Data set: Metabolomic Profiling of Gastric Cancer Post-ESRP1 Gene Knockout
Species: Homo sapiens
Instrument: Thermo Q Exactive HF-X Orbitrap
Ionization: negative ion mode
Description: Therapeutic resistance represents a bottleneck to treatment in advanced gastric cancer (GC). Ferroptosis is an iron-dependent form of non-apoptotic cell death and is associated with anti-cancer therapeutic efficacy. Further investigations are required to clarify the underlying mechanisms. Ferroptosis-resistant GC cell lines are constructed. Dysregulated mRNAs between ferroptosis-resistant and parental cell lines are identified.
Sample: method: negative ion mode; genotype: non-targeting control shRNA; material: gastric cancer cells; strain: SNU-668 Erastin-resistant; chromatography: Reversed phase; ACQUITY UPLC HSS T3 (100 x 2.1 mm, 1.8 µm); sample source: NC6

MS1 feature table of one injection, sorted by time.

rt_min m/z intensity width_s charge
0.52 134.046 8.1e5 4 -
0.52 274.105 7.0e5 2 -
0.52 420.008 6.1e5 4 -
0.52 246.109 5.6e5 7 -
0.52 322.114 5.1e5 2 -
0.52 132.011 5.0e5 4 -
0.52 205.839 4.4e5 4 -
0.52 215.067 3.5e5 4 -
0.53 303.050 3.4e6 2 -
0.53 344.032 1.0e6 2 -
0.53 305.047 9.9e5 5 -
0.53 386.017 8.3e5 4 -
0.53 289.068 7.9e5 5 -
0.53 294.803 5.8e5 3 -
0.53 218.874 5.5e5 3 -
0.53 128.959 5.1e5 3 -
0.53 278.830 4.3e5 3 -
0.53 152.034 3.9e5 3 -
0.53 486.670 3.3e5 2 -
0.54 270.845 2.8e6 9 -
0.54 110.024 1.9e6 5 -
0.54 92.024 1.5e6 6 -
0.54 348.772 1.3e6 8 -
0.54 288.922 1.2e6 6 -
0.54 222.915 1.0e6 4 -
0.54 468.778 6.7e5 6 -
0.54 114.055 6.3e5 6 -
0.54 422.752 5.8e5 4 -
0.54 212.954 5.0e5 6 -
0.54 290.919 4.5e5 7 -
0.54 181.965 4.5e5 8 -
0.54 140.034 4.0e5 3 -
0.54 302.101 4.0e5 2 -
0.54 205.017 3.4e5 3 -
0.54 142.974 2.6e6 11 -
0.54 286.819 2.4e6 9 -
0.54 328.804 1.3e6 8 -
0.54 406.778 1.2e6 8 -
0.54 408.775 1.2e6 9 -
0.54 96.972 1.0e6 9 -
0.54 115.920 9.0e5 7 -
0.54 406.730 8.1e5 8 -
0.54 116.034 8.0e5 6 -
0.54 466.733 6.7e5 6 -
0.54 430.757 6.1e5 10 -
0.54 484.674 5.3e5 2 -
0.54 386.762 4.7e5 6 -
0.54 486.718 4.1e5 4 -
0.54 265.021 3.9e5 4 -
0.54 269.929 3.7e5 4 -
0.54 340.736 3.5e5 6 -
0.54 264.837 3.3e5 6 -
0.55 214.883 3.6e6 9 -
0.55 348.819 2.7e6 6 -
0.55 332.845 2.5e6 9 -
0.55 136.917 2.5e6 10 -
0.55 290.861 2.0e6 7 -
0.55 390.804 1.2e6 3 -
0.55 197.970 1.2e6 10 -
0.55 392.801 9.9e5 6 -
0.55 256.876 9.2e5 9 -
0.55 332.798 8.3e5 9 -
0.55 428.760 7.2e5 5 -
0.55 108.019 7.1e5 6 -
0.55 354.827 6.8e5 5 -
0.55 364.793 6.7e5 10 -
0.55 187.072 6.5e5 3 -
0.55 248.863 6.4e5 6 -
0.55 388.759 6.1e5 5 -
0.55 464.736 5.8e5 3 -
0.55 238.025 5.7e5 5 -
0.55 72.992 4.8e5 3 -
0.55 390.756 4.8e5 2 -
0.55 331.929 4.7e5 2 -
0.55 144.967 4.7e5 2 -
0.55 366.790 4.4e5 10 -
0.55 176.044 4.0e5 4 -
0.55 172.010 3.6e5 5 -
0.55 205.962 3.5e5 3 -
0.55 145.058 3.4e5 4 -
0.56 147.029 2.0e6 4 -
0.56 334.842 1.8e6 4 -
0.56 276.884 1.8e6 6 -
0.56 350.816 1.6e6 5 -
0.56 259.971 9.3e5 4 -
0.56 112.039 7.8e5 7 -
0.56 188.056 6.9e5 4 -
0.56 199.072 6.7e5 3 -
0.56 410.772 6.6e5 4 -
0.56 424.749 6.4e5 6 -
0.56 426.793 5.5e5 5 -
0.56 303.095 4.6e5 10 -
0.56 188.999 3.8e5 5 -
0.56 399.994 3.7e5 4 -
0.56 317.929 3.6e5 2 -
0.56 190.017 3.3e5 6 -
0.57 140.011 3.7e6 10 -
0.57 116.071 3.0e6 4 -
0.57 410.819 1.3e6 6 -
0.57 138.914 9.2e5 4 -
0.57 273.971 8.8e5 5 -
0.57 252.905 8.4e5 5 -
0.57 292.858 8.4e5 8 -
0.57 457.953 7.5e5 4 -
0.57 185.993 6.8e5 6 -
0.57 148.049 6.1e5 4 -
0.57 185.056 5.3e5 7 -
0.57 80.962 5.2e5 11 -
0.57 396.842 4.8e5 4 -
0.57 199.967 4.1e5 4 -
0.57 473.927 4.0e5 3 -
0.57 91.019 3.6e5 4 -
0.57 515.911 3.3e5 3 -
0.58 232.902 3.7e6 6 -
0.58 191.019 2.8e6 4 -
0.58 198.917 2.6e6 6 -
0.58 251.989 2.2e6 4 -
0.58 352.861 2.1e6 5 -
0.58 394.845 1.8e6 4 -
0.58 342.044 1.7e6 5 -
0.58 155.865 1.5e6 6 -
0.58 252.973 1.5e6 3 -
0.58 175.035 1.4e6 6 -
0.58 354.072 1.2e6 4 -
0.58 408.991 1.1e6 4 -
0.58 448.017 1.0e6 3 -
0.58 318.876 9.5e5 5 -
0.58 426.035 9.4e5 3 -
0.58 137.891 7.1e5 2 -
0.58 330.879 6.5e5 5 -
0.58 237.988 6.1e5 6 -
0.58 312.949 5.7e5 4 -
0.58 434.864 4.9e5 5 -
0.58 412.816 4.8e5 9 -
0.58 192.969 4.7e5 9 -
0.58 164.011 4.6e5 3 -
0.58 315.981 4.5e5 3 -
0.58 316.012 4.5e5 5 -
0.58 334.007 4.4e5 2 -
0.58 519.953 4.4e5 3 -
0.58 129.018 4.4e5 5 -
0.58 385.963 3.8e5 3 -
0.58 131.079 3.7e5 4 -
0.58 320.062 3.7e6 4 1
0.58 314.905 3.1e6 4 -
0.58 136.034 2.9e6 7 -
0.58 153.868 2.8e6 6 -
0.58 173.004 2.1e6 6 -
0.58 180.066 1.5e6 6 -
0.58 302.052 1.4e6 3 -
0.58 456.846 1.2e6 3 -
0.58 286.925 1.2e6 7 -
0.58 283.068 9.0e5 5 -
0.58 293.999 7.0e5 3 -
0.58 378.012 6.7e5 4 -
0.58 365.050 6.5e5 6 -
0.58 135.059 6.3e5 6 -
0.58 404.053 6.1e5 3 -
0.58 472.820 6.1e5 4 -
0.58 231.999 5.6e5 5 -
0.58 288.120 5.5e5 6 -
0.58 292.923 5.1e5 3 -
0.58 247.994 5.1e5 3 -
0.58 230.007 4.8e5 2 -
0.58 450.838 4.7e5 2 -
0.58 387.009 4.7e5 2 -
0.58 151.060 4.6e5 6 -
0.58 576.804 3.5e5 2 -
0.58 249.003 3.5e5 3 -
0.59 130.050 2.9e6 5 -
0.59 341.039 1.9e6 3 -
0.59 190.972 1.1e6 6 -
0.59 343.994 7.9e5 7 -
0.59 439.085 7.7e5 3 -
0.59 303.083 7.3e5 5 -
0.59 160.061 6.0e5 4 -
0.59 585.076 5.3e5 2 -
0.59 523.075 4.0e5 5 -
0.59 366.056 3.8e5 5 -
0.59 530.778 3.2e5 3 -
0.60 126.997 3.6e6 4 -
0.60 726.032 1.1e6 5 -
0.60 290.036 7.9e5 11 -
0.60 154.917 5.2e5 4 -
0.60 535.036 4.0e5 8 -
0.61 216.919 1.1e6 4 -
0.61 338.988 6.3e5 10 -
0.61 98.955 6.1e5 22 -
0.62 686.014 7.7e5 6 -
0.62 193.815 7.0e5 5 -
0.62 126.003 3.8e5 2 -
0.62 628.055 3.8e6 10 1
0.62 201.801 1.6e6 5 -
0.62 748.014 1.0e6 4 -
0.62 587.029 1.0e6 8 -
0.62 182.946 8.6e5 15 -
0.62 184.944 6.9e5 8 -
0.62 158.846 6.7e5 6 -
0.62 763.988 6.0e5 4 -
0.62 140.917 3.0e5 8 -
